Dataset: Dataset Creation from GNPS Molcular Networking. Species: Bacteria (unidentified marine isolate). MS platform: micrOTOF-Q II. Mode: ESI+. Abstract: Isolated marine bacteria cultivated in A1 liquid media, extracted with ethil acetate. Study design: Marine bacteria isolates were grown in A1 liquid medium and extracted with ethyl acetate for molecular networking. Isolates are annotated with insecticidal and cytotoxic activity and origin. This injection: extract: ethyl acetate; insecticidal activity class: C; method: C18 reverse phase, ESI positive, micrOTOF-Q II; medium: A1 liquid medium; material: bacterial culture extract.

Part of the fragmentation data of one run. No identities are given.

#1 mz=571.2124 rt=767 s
130.066 | 5; 281.107 | 7; 282.112 | 3; 296.116 | 3; 297.126 | 9; 298.133 | 100; 299.135 | 25; 426.336 | 6

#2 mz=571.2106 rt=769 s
130.064 | 5; 143.073 | 3; 271.121 | 3; 281.105 | 6; 282.115 | 4; 297.124 | 8; 298.133 | 100; 299.135 | 21
426.333 | 4

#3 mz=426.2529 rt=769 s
93.070 | 1; 105.065 | 1; 106.081 | 1; 107.085 | 1; 109.096 | 2; 116.043 | 1; 121.103 | 1; 129.065 | 1
130.061 | 2; 133.100 | 1; 147.109 | 1; 154.045 | 1; 159.116 | 2; 274.092 | 4; 298.123 | 1; 382.148 | 1
424.231 | 4; 426.254 | 100

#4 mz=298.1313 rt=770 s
103.059 | 14; 116.056 | 15; 117.070 | 14; 123.113 | 12; 128.079 | 11; 129.055 | 11; 130.061 | 27; 131.072 | 12
155.069 | 22; 256.100 | 12; 265.054 | 15; 269.210 | 11; 271.122 | 11; 274.079 | 19; 279.186 | 100; 280.199 | 22
296.113 | 44; 298.134 | 99

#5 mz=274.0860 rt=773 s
95.020 | 42; 101.054 | 100; 102.038 | 49; 103.035 | 54; 105.032 | 28; 107.049 | 20; 116.047 | 64; 128.050 | 33
130.059 | 26; 132.044 | 52; 148.053 | 13; 168.069 | 48; 218.929 | 13; 253.091 | 38; 254.121 | 25; 257.093 | 26
258.110 | 58; 272.082 | 68

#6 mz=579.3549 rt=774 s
95.080 | 3; 110.069 | 24; 122.072 | 12; 123.077 | 27; 124.086 | 9; 144.044 | 6; 265.118 | 2; 277.218 | 6
281.106 | 7; 282.114 | 6; 283.119 | 16; 284.123 | 4; 314.136 | 3; 559.328 | 41; 560.327 | 16; 561.331 | 6
577.337 | 17; 579.355 | 100

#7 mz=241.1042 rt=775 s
93.064 | 5; 103.048 | 5; 106.057 | 3; 109.110 | 4; 113.034 | 12; 114.038 | 12; 115.051 | 94; 116.059 | 4
124.075 | 4; 137.025 | 4; 140.051 | 100; 141.054 | 21; 142.052 | 3; 167.055 | 30; 168.070 | 6; 169.082 | 9
193.072 | 12; 223.081 | 3

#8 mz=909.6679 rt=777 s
398.340 | 66; 399.344 | 100; 400.346 | 42; 401.349 | 5

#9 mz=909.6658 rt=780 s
398.339 | 74; 399.343 | 100; 400.347 | 45; 401.350 | 5

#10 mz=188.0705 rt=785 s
101.045 | 4; 102.045 | 100; 103.047 | 17; 104.045 | 4; 105.056 | 7; 117.057 | 60; 118.058 | 6; 119.064 | 4
128.049 | 22; 129.053 | 38; 130.059 | 17; 133.055 | 9; 142.058 | 4; 145.047 | 5; 146.058 | 3; 160.072 | 5
188.070 | 15

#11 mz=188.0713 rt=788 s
89.034 | 6; 90.039 | 4; 101.037 | 5; 102.044 | 100; 103.045 | 27; 115.054 | 5; 116.063 | 4; 117.056 | 66
118.062 | 7; 128.048 | 25; 129.052 | 49; 130.060 | 13; 133.053 | 4; 145.051 | 4; 160.073 | 8; 188.074 | 10

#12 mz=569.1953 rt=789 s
130.064 | 8; 142.067 | 5; 269.104 | 4; 270.117 | 3; 281.107 | 3; 296.112 | 7; 297.122 | 4; 298.134 | 32
299.137 | 5; 384.121 | 3; 385.130 | 7; 407.123 | 3; 541.201 | 11; 566.129 | 7; 566.364 | 3; 567.136 | 3
567.369 | 4; 569.195 | 100

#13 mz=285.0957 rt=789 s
102.044 | 27; 115.053 | 29; 116.055 | 9; 129.057 | 47; 130.065 | 50; 133.047 | 13; 143.072 | 17; 254.091 | 12
256.081 | 12; 265.088 | 9; 268.092 | 12; 271.110 | 16; 272.082 | 13; 274.082 | 100; 275.106 | 16; 279.086 | 21
282.107 | 15; 283.112 | 17

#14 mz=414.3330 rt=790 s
98.094 | 15; 99.100 | 1; 130.065 | 3; 158.056 | 1; 159.059 | 1; 253.190 | 1; 263.053 | 1; 271.091 | 2
282.068 | 1; 326.044 | 1; 348.122 | 1; 381.089 | 5; 382.197 | 1; 382.306 | 2; 396.280 | 1; 412.195 | 2
412.318 | 25; 414.335 | 100

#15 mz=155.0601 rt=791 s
98.058 | 15; 99.020 | 17; 100.960 | 14; 101.037 | 15; 102.034 | 25; 103.042 | 13; 104.030 | 14; 119.045 | 12
123.061 | 17; 128.056 | 38; 129.046 | 13; 155.059 | 100

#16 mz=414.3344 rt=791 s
98.092 | 16; 130.061 | 2; 158.058 | 2; 265.110 | 1; 271.091 | 7; 272.102 | 2; 285.124 | 1; 296.006 | 1
299.049 | 1; 322.083 | 1; 326.062 | 2; 370.256 | 1; 380.304 | 2; 381.095 | 3; 382.294 | 2; 412.165 | 2
412.318 | 30; 414.333 | 100

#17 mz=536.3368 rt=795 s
130.059 | 9; 259.136 | 12; 260.118 | 8; 279.135 | 37; 296.110 | 7; 297.108 | 10; 298.133 | 55; 321.102 | 9
361.168 | 8; 419.101 | 8; 420.065 | 11; 421.088 | 8; 478.126 | 12; 503.157 | 7; 520.138 | 7; 533.371 | 11
534.204 | 14; 536.334 | 100

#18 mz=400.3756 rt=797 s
98.093 | 35; 99.097 | 4; 126.126 | 3; 398.341 | 100

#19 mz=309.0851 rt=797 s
93.067 | 4; 101.049 | 9; 103.054 | 3; 107.005 | 3; 108.042 | 3; 109.028 | 12; 117.052 | 3; 118.062 | 15
119.038 | 3; 128.051 | 3; 164.029 | 8; 192.025 | 4; 264.106 | 4; 281.092 | 8; 291.078 | 19; 292.081 | 6
296.062 | 4; 309.087 | 100

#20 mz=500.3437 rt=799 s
116.040 | 28; 121.042 | 18; 274.086 | 100; 298.130 | 46; 300.114 | 22; 306.092 | 22; 327.198 | 31; 328.222 | 19
361.113 | 19; 369.120 | 25; 378.251 | 17; 398.327 | 24; 411.280 | 18; 423.178 | 20; 440.139 | 19; 455.158 | 32
480.134 | 45; 498.199 | 30

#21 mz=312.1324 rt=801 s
98.056 | 2; 107.064 | 4; 109.099 | 2; 110.060 | 4; 115.054 | 7; 118.065 | 4; 125.066 | 5; 130.063 | 23
185.071 | 2; 265.108 | 3; 266.137 | 5; 282.117 | 8; 284.130 | 4; 286.128 | 2; 294.126 | 4; 295.139 | 4
310.102 | 6; 312.131 | 100

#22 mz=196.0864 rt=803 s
89.038 | 56; 90.061 | 37; 91.048 | 28; 102.039 | 40; 106.058 | 26; 109.100 | 19; 110.002 | 18; 113.048 | 13
115.057 | 32; 116.046 | 100; 117.061 | 81; 118.056 | 49; 130.054 | 15; 134.045 | 16; 141.063 | 22; 143.059 | 27
158.839 | 20; 168.076 | 21

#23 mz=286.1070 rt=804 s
102.044 | 4; 103.050 | 3; 115.052 | 9; 116.058 | 3; 128.049 | 3; 129.055 | 10; 130.064 | 14; 133.054 | 4
143.072 | 14; 154.060 | 3; 269.108 | 4; 274.086 | 100; 275.090 | 22; 281.106 | 11; 282.111 | 5; 283.115 | 5

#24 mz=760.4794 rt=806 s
95.087 | 9; 107.083 | 8; 272.086 | 10; 298.123 | 9; 324.118 | 8; 325.107 | 15; 347.091 | 9; 383.330 | 100
384.329 | 27; 395.140 | 11; 401.344 | 77; 402.335 | 25; 515.162 | 11; 545.388 | 36; 546.385 | 19; 563.393 | 10
564.397 | 11; 743.399 | 10

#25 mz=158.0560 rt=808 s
101.116 | 31; 102.043 | 100; 103.041 | 50; 104.061 | 40; 117.056 | 36; 120.119 | 19; 129.999 | 19; 130.062 | 92

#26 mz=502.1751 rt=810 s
120.043 | 20; 130.057 | 28; 143.071 | 29; 169.075 | 28; 274.085 | 100; 276.084 | 22; 286.139 | 19; 298.133 | 28
316.039 | 18; 372.194 | 56; 414.334 | 31; 444.131 | 18; 458.008 | 20; 466.243 | 24; 481.209 | 21; 500.173 | 17
500.304 | 18; 502.180 | 46

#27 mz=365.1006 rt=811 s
130.065 | 60; 146.067 | 23; 155.060 | 36; 259.096 | 23; 275.123 | 23; 281.151 | 22; 288.095 | 35; 297.142 | 24
303.055 | 55; 305.092 | 25; 319.108 | 60; 320.106 | 39; 321.075 | 62; 337.096 | 25; 346.152 | 30; 348.190 | 41
349.079 | 25; 363.193 | 100

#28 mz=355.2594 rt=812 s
93.064 | 67; 95.076 | 46; 105.068 | 98; 129.068 | 100; 257.114 | 93; 260.077 | 59; 266.068 | 46; 282.109 | 52
308.120 | 46; 310.101 | 48; 312.138 | 60; 319.226 | 83; 320.232 | 58; 326.146 | 46; 328.194 | 51; 335.188 | 53
353.133 | 91; 353.241 | 64

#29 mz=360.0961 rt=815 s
120.043 | 7; 258.099 | 3; 268.082 | 5; 269.074 | 5; 271.090 | 8; 274.074 | 7; 286.098 | 7; 287.082 | 15
296.080 | 6; 298.097 | 14; 299.100 | 4; 314.093 | 15; 315.091 | 4; 332.103 | 37; 333.107 | 7; 342.089 | 29
343.089 | 6; 360.098 | 100

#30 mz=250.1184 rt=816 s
107.035 | 52; 108.041 | 11; 109.050 | 23; 119.034 | 5; 125.002 | 5; 134.046 | 100; 135.046 | 10; 149.999 | 22
152.060 | 3; 165.025 | 6; 167.025 | 4; 182.053 | 69; 183.053 | 8; 194.051 | 4

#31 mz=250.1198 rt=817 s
107.035 | 50; 108.041 | 9; 109.050 | 25; 119.033 | 5; 125.003 | 4; 134.045 | 100; 135.048 | 8; 150.000 | 20
152.056 | 4; 165.023 | 7; 167.027 | 3; 182.053 | 55; 183.055 | 4; 194.052 | 5

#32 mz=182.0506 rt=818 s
107.036 | 31; 109.048 | 53; 115.059 | 32; 116.044 | 14; 122.990 | 39; 134.044 | 100; 165.026 | 18

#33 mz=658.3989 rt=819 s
130.061 | 10; 134.040 | 6; 182.055 | 68; 248.211 | 6; 250.110 | 100; 251.118 | 24; 252.109 | 6; 276.061 | 8
297.134 | 15; 324.136 | 6; 345.146 | 6; 354.122 | 6; 361.098 | 6; 379.096 | 8; 400.351 | 8; 407.267 | 11
410.287 | 9; 412.186 | 6

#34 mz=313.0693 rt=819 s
91.046 | 7; 94.062 | 5; 108.047 | 5; 115.060 | 5; 124.015 | 6; 130.060 | 6; 144.054 | 6; 149.053 | 5
152.007 | 6; 258.091 | 5; 267.143 | 5; 268.106 | 8; 276.109 | 5; 298.044 | 38; 298.168 | 10; 299.050 | 6
311.204 | 9; 313.068 | 100

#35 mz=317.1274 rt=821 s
103.058 | 5; 105.052 | 2; 107.053 | 3; 115.050 | 4; 130.064 | 48; 131.063 | 4; 143.076 | 4; 161.163 | 3
257.083 | 3; 259.096 | 2; 267.080 | 2; 271.109 | 5; 274.198 | 2; 284.097 | 3; 299.138 | 3; 302.086 | 3
315.177 | 3; 317.127 | 100

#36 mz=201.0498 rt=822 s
89.038 | 55; 91.056 | 31; 102.046 | 33; 103.047 | 65; 112.055 | 24; 114.070 | 33; 115.056 | 35; 116.043 | 93
117.055 | 68; 128.038 | 23; 129.055 | 25; 130.068 | 20; 131.045 | 9; 141.893 | 4; 142.051 | 100; 143.047 | 34
148.050 | 30; 157.078 | 23

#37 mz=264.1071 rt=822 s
102.046 | 56; 103.048 | 7; 104.050 | 10; 105.051 | 24; 107.042 | 6; 116.062 | 4; 117.053 | 7; 118.061 | 6
119.035 | 6; 121.023 | 6; 129.053 | 100; 133.048 | 12; 135.072 | 6; 136.084 | 6; 143.095 | 4; 170.069 | 3
171.074 | 4; 235.946 | 3

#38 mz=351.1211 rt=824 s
294.102 | 3; 296.110 | 4; 305.091 | 4; 306.101 | 13; 307.107 | 14; 321.113 | 3; 322.122 | 18; 323.128 | 100
324.128 | 21; 333.108 | 7; 351.122 | 39

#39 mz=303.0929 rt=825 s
117.059 | 2; 186.042 | 1; 255.093 | 2; 257.101 | 2; 258.113 | 2; 259.117 | 1; 269.103 | 10; 270.110 | 3
271.121 | 4; 272.111 | 2; 283.185 | 2; 285.233 | 1; 286.138 | 4; 287.119 | 3; 288.066 | 5; 289.077 | 3
301.077 | 14; 303.092 | 100

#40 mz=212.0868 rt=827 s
94.066 | 5; 107.068 | 3; 113.038 | 58; 114.039 | 20; 115.049 | 12; 136.014 | 5; 140.049 | 100; 141.052 | 20
157.053 | 3; 167.061 | 12; 185.067 | 12; 186.085 | 5

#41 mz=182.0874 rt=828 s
81.040 | 15; 92.043 | 13; 93.057 | 41; 94.063 | 15; 96.040 | 61; 97.043 | 13; 110.059 | 100; 112.039 | 33
115.055 | 15; 120.041 | 27; 121.051 | 18; 125.046 | 17; 133.066 | 16; 136.075 | 89; 138.077 | 18; 140.074 | 51
149.081 | 14; 164.070 | 80

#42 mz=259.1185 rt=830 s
101.029 | 18; 103.052 | 40; 109.045 | 25; 115.057 | 42; 119.070 | 24; 121.076 | 19; 128.054 | 39; 130.063 | 100
133.046 | 15; 142.068 | 17; 143.074 | 61; 145.072 | 29; 146.053 | 33; 148.078 | 19; 152.062 | 22; 154.062 | 20
243.096 | 18; 257.107 | 18

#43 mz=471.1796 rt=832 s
130.061 | 6; 273.105 | 2; 274.103 | 4; 281.101 | 11; 282.095 | 5; 296.132 | 2; 299.115 | 3; 300.109 | 2
367.133 | 10; 368.138 | 2; 385.149 | 9; 386.150 | 3; 391.288 | 2; 426.133 | 3; 452.163 | 2; 453.128 | 3
469.235 | 4; 471.181 | 100

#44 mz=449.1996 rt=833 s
117.041 | 32; 271.102 | 41; 272.055 | 32; 274.083 | 57; 288.226 | 38; 289.073 | 35; 294.112 | 62; 301.088 | 44
315.057 | 37; 321.144 | 36; 334.206 | 33; 347.118 | 65; 355.146 | 34; 405.186 | 41; 415.086 | 52; 432.142 | 35
434.107 | 56; 447.237 | 100

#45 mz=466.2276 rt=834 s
93.065 | 21; 109.096 | 23; 155.067 | 58; 259.113 | 30; 277.127 | 100; 291.200 | 20; 296.101 | 21; 301.096 | 29
307.113 | 23; 320.128 | 23; 343.097 | 35; 345.150 | 77; 347.107 | 22; 350.130 | 24; 363.167 | 47; 422.142 | 21
431.198 | 26; 464.243 | 37

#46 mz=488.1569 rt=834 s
142.056 | 6; 170.057 | 6; 257.091 | 6; 274.083 | 29; 275.091 | 20; 282.100 | 7; 296.119 | 7; 298.090 | 6
301.124 | 6; 314.124 | 6; 357.089 | 7; 358.117 | 9; 359.118 | 7; 456.138 | 5; 469.187 | 6; 472.173 | 5
486.240 | 20; 488.161 | 100

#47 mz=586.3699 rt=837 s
98.092 | 6; 269.100 | 4; 270.106 | 7; 271.093 | 4; 284.114 | 17; 285.124 | 10; 298.129 | 18; 299.129 | 4
325.090 | 8; 380.322 | 18; 398.340 | 9; 399.336 | 6; 426.335 | 22; 427.346 | 6; 428.350 | 4; 570.227 | 4
583.352 | 4; 586.368 | 100

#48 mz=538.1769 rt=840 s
95.008 | 7; 130.059 | 8; 143.085 | 5; 265.095 | 100; 266.096 | 21; 274.088 | 66; 275.088 | 12; 404.274 | 3
535.365 | 38; 536.373 | 14

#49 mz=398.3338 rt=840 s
98.093 | 100; 99.095 | 6; 109.094 | 7; 126.127 | 4; 396.322 | 19

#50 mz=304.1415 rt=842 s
103.052 | 27; 104.054 | 4; 115.053 | 19; 116.051 | 9; 117.056 | 8; 128.048 | 21; 129.051 | 6; 130.063 | 100
131.065 | 11; 132.076 | 11; 142.065 | 8; 144.074 | 6; 170.058 | 6; 256.102 | 3

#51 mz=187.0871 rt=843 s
102.045 | 100; 103.049 | 18; 115.058 | 36; 115.969 | 9; 116.039 | 21; 117.051 | 27; 119.059 | 15; 129.049 | 17
132.075 | 3; 135.046 | 21; 140.046 | 20; 143.075 | 16; 144.099 | 20; 145.047 | 28; 146.072 | 28; 147.056 | 15

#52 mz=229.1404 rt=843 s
94.055 | 9; 103.053 | 27; 105.065 | 48; 107.053 | 100; 108.055 | 14; 115.052 | 25; 117.073 | 19; 119.057 | 10
121.063 | 18; 122.081 | 12; 127.051 | 10; 130.060 | 18; 135.084 | 21; 145.058 | 11; 155.066 | 10; 197.060 | 14
198.082 | 9; 214.106 | 12

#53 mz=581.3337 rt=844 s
266.110 | 2; 274.094 | 4; 280.132 | 2; 296.101 | 2; 298.136 | 4; 303.105 | 2; 316.108 | 2; 337.226 | 2
392.255 | 37; 393.255 | 10; 406.274 | 29; 407.274 | 12; 437.182 | 2; 449.182 | 4; 565.351 | 2; 579.214 | 5
579.355 | 6; 581.338 | 100

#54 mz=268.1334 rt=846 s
102.048 | 3; 103.052 | 100; 104.055 | 13; 106.076 | 3; 121.064 | 39; 122.063 | 6; 131.047 | 47; 132.047 | 5
143.069 | 3

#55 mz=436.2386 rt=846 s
103.045 | 12; 105.065 | 16; 250.101 | 12; 262.118 | 17; 265.112 | 11; 287.101 | 10; 294.122 | 14; 304.122 | 11
307.122 | 15; 318.095 | 11; 319.176 | 12; 388.151 | 12; 400.163 | 12; 407.188 | 13; 418.128 | 15; 420.305 | 10
434.291 | 21; 436.241 | 100

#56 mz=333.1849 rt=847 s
94.034 | 7; 103.059 | 5; 107.054 | 5; 109.068 | 5; 119.035 | 11; 130.063 | 63; 131.065 | 13; 136.062 | 100
137.054 | 7; 147.143 | 4; 148.060 | 16; 279.208 | 10; 294.102 | 4; 297.226 | 22; 303.131 | 5; 315.120 | 4
318.089 | 8; 331.219 | 16

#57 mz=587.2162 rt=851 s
144.050 | 3; 268.103 | 5; 283.106 | 5; 284.117 | 100; 285.120 | 25; 304.105 | 29; 305.113 | 4; 314.126 | 4
585.371 | 3; 587.218 | 3

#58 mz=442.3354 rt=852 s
115.074 | 16; 117.089 | 85; 275.074 | 10; 279.223 | 10; 288.134 | 11; 291.215 | 14; 296.109 | 15; 314.129 | 32
326.156 | 10; 352.239 | 9; 360.106 | 11; 369.242 | 10; 387.260 | 12; 388.260 | 10; 425.309 | 100; 426.311 | 15
427.307 | 10; 440.304 | 64

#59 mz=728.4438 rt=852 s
121.062 | 15; 268.050 | 15; 314.148 | 14; 319.149 | 19; 321.065 | 14; 353.227 | 38; 385.187 | 14; 387.226 | 15
395.226 | 17; 396.239 | 18; 397.256 | 16; 398.114 | 25; 399.147 | 14; 400.193 | 19; 402.095 | 17; 711.420 | 20
712.265 | 15; 728.438 | 100

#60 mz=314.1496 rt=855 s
99.052 | 51; 100.042 | 58; 109.091 | 83; 112.020 | 74; 116.048 | 72; 118.071 | 84; 119.095 | 91; 130.062 | 78
169.071 | 58; 263.163 | 69; 266.106 | 57; 267.118 | 55; 270.087 | 100; 278.222 | 58; 284.121 | 81; 286.153 | 82
288.207 | 71; 296.136 | 87

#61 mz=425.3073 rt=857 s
95.084 | 6; 105.062 | 6; 295.124 | 6; 335.232 | 19; 336.236 | 10; 352.257 | 15; 353.261 | 21; 370.267 | 47
371.276 | 15; 379.105 | 47; 380.115 | 100; 381.117 | 23; 382.125 | 9; 384.163 | 5; 388.280 | 12; 406.292 | 5
407.287 | 6; 423.259 | 7

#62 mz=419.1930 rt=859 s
130.071 | 3; 136.054 | 3; 246.088 | 5; 261.081 | 5; 273.071 | 3; 274.084 | 77; 275.091 | 11; 302.101 | 3
303.108 | 6; 308.071 | 3; 374.158 | 7; 375.161 | 3; 390.238 | 3; 417.349 | 12; 419.194 | 100

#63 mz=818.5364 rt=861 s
353.222 | 7; 413.268 | 9; 414.268 | 4; 430.298 | 4; 448.286 | 3; 470.289 | 5; 471.285 | 4; 488.295 | 100
489.298 | 82; 490.299 | 12

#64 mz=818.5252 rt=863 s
307.094 | 6; 338.245 | 5; 372.275 | 6; 412.131 | 9; 412.279 | 8; 413.191 | 11; 414.225 | 9; 415.275 | 5
429.288 | 7; 430.289 | 6; 440.017 | 5; 450.117 | 6; 462.182 | 5; 466.310 | 21; 467.321 | 11; 488.297 | 100
489.308 | 81; 490.274 | 10

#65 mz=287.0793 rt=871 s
103.050 | 15; 107.045 | 20; 116.045 | 15; 119.080 | 12; 125.000 | 15; 126.032 | 100; 130.101 | 12; 137.079 | 19
143.080 | 24; 146.062 | 15; 216.091 | 20; 256.102 | 18; 270.179 | 22; 271.106 | 19; 272.035 | 28; 274.088 | 93
275.087 | 14; 285.212 | 29

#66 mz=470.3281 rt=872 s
97.058 | 57; 121.063 | 62; 157.127 | 46; 257.099 | 40; 294.096 | 40; 297.186 | 56; 300.117 | 37; 303.115 | 44
315.275 | 38; 337.229 | 48; 354.270 | 37; 377.104 | 56; 383.119 | 46; 395.127 | 56; 413.261 | 37; 430.315 | 57
431.283 | 37; 468.291 | 100

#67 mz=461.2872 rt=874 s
130.067 | 14; 248.139 | 12; 270.114 | 13; 272.097 | 17; 277.097 | 19; 287.076 | 13; 287.152 | 18; 297.102 | 13
303.104 | 14; 318.125 | 17; 328.175 | 13; 330.119 | 23; 340.107 | 14; 343.201 | 20; 398.303 | 100; 430.226 | 15
446.128 | 13; 459.163 | 30

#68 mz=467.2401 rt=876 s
125.063 | 63; 129.065 | 39; 130.062 | 71; 158.067 | 35; 181.131 | 100; 269.109 | 39; 273.093 | 37; 282.070 | 69
291.076 | 40; 294.112 | 51; 322.126 | 47; 412.285 | 55; 413.291 | 78; 430.293 | 36; 449.294 | 44; 451.150 | 51
465.163 | 61; 465.282 | 41

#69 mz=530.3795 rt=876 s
117.097 | 51; 122.059 | 58; 130.062 | 57; 270.071 | 39; 271.073 | 41; 274.080 | 87; 283.107 | 34; 311.085 | 40
328.085 | 53; 334.125 | 34; 354.114 | 33; 358.136 | 37; 372.150 | 40; 512.137 | 33; 512.351 | 43; 513.379 | 71
514.193 | 36; 528.267 | 100

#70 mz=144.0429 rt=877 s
113.027 | 100; 116.049 | 67; 126.032 | 39

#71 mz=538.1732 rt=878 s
95.006 | 8; 130.063 | 11; 143.071 | 12; 265.098 | 100; 266.096 | 19; 274.085 | 20; 275.092 | 3; 330.092 | 3
346.139 | 3; 376.262 | 3; 377.264 | 6; 392.287 | 4; 479.190 | 3; 535.362 | 6; 536.157 | 5; 536.381 | 9

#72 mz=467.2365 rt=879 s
109.093 | 30; 115.046 | 26; 130.064 | 40; 138.072 | 46; 153.136 | 20; 181.135 | 100; 182.139 | 21; 267.091 | 19
288.123 | 26; 295.102 | 31; 319.111 | 29; 321.121 | 22; 407.265 | 19; 412.287 | 27; 430.266 | 28; 431.236 | 18
465.139 | 34; 465.240 | 50

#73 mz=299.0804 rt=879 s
82.059 | 5; 92.973 | 4; 98.001 | 8; 99.026 | 5; 103.051 | 5; 126.042 | 5; 130.065 | 41; 133.057 | 4
140.042 | 8; 146.062 | 17; 147.065 | 8; 171.059 | 6; 174.053 | 15; 258.088 | 5; 270.155 | 5; 272.051 | 6
280.103 | 11; 299.083 | 100

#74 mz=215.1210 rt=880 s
91.053 | 15; 102.042 | 9; 103.051 | 41; 107.046 | 34; 115.056 | 11; 116.059 | 9; 117.056 | 16; 118.037 | 100
119.039 | 35; 120.045 | 39; 127.051 | 10; 128.058 | 20; 129.054 | 16; 130.075 | 13; 131.050 | 11; 133.052 | 13
172.078 | 12; 176.058 | 10
